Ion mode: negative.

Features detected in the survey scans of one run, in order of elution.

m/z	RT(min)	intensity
216.823	0.06	3.0e0
102.949	0.08	3.1e1
190.931	0.08	2.0e1
145.935	0.08	6.6e0
146.939	0.09	1.1e1
319.803	0.10	3.0e0
137.007	0.11	4.3e1
132.875	0.12	4.1e0
134.990	0.14	9.1e0
156.894	0.14	6.1e0
138.014	0.14	4.1e0
188.926	0.14	3.0e0
146.940	0.15	1.9e1
162.987	0.17	1.0e1
103.921	0.17	9.1e0
128.929	0.17	5.1e0
379.788	0.17	4.4e0
100.926	0.19	5.1e0
116.925	0.20	2.6e1
100.933	0.20	6.8e0
157.931	0.20	3.0e0
115.920	0.21	6.1e0
206.916	0.21	4.1e0
117.929	0.22	7.7e0
457.762	0.22	5.1e0
180.904	0.24	4.1e0
134.986	0.25	9.1e0
150.910	0.25	5.1e0
164.891	0.26	4.1e0
116.928	0.27	3.1e1
165.898	0.27	3.0e0
278.845	0.29	3.0e0
102.949	0.32	2.9e1
151.913	0.32	3.0e0
164.895	0.33	7.1e0
132.864	0.33	4.1e0
103.920	0.35	1.2e1
146.944	0.36	1.9e1
183.014	0.36	1.9e1
156.898	0.36	3.0e0
116.927	0.38	2.5e1
159.892	0.38	7.1e0
118.996	0.40	6.5e0
210.952	0.40	3.0e0
218.859	0.41	7.8e0
162.893	0.41	7.1e0
194.898	0.41	3.0e0
146.893	0.43	5.5e0
118.989	0.44	1.1e1
611.137	0.44	3.3e0
206.904	0.44	3.0e0
117.932	0.45	8.1e0
160.891	0.45	7.1e0
137.008	0.46	4.8e1
190.928	0.46	2.3e1
146.939	0.46	1.7e1
183.015	0.46	1.4e1
150.915	0.46	7.1e0
148.903	0.49	4.1e0
307.861	0.51	5.1e0
156.894	0.51	4.1e0
180.966	0.53	4.1e0
262.855	0.54	1.2e1
116.928	0.56	2.7e1
469.769	0.56	5.1e0
145.927	0.57	1.1e1
162.978	0.57	1.1e1
162.893	0.57	9.1e0
101.950	0.57	4.1e0
218.868	0.58	9.2e0
183.017	0.59	1.4e1
117.932	0.59	5.1e0
150.919	0.59	3.0e0
146.936	0.63	1.6e1
152.885	0.63	3.0e0
190.922	0.64	2.0e1
162.983	0.65	1.7e1
159.892	0.65	5.1e0
173.872	0.66	1.4e1
134.988	0.66	1.1e1
118.993	0.67	1.1e1
777.791	0.71	3.9e1
118.965	0.71	1.8e1
748.836	0.72	5.6e1
662.827	0.72	5.1e1
859.836	0.72	4.9e1
861.821	0.72	4.9e1
890.797	0.72	4.5e1
792.785	0.72	2.4e1
634.864	0.73	5.4e1
732.859	0.73	5.2e1
426.914	0.73	4.7e1
893.772	0.73	2.6e1
427.918	0.73	2.6e1
794.764	0.73	1.9e1
132.980	0.74	1.3e1
275.958	0.75	5.5e1
928.751	0.79	4.4e1
366.842	0.86	5.4e1
107.993	0.86	4.8e1
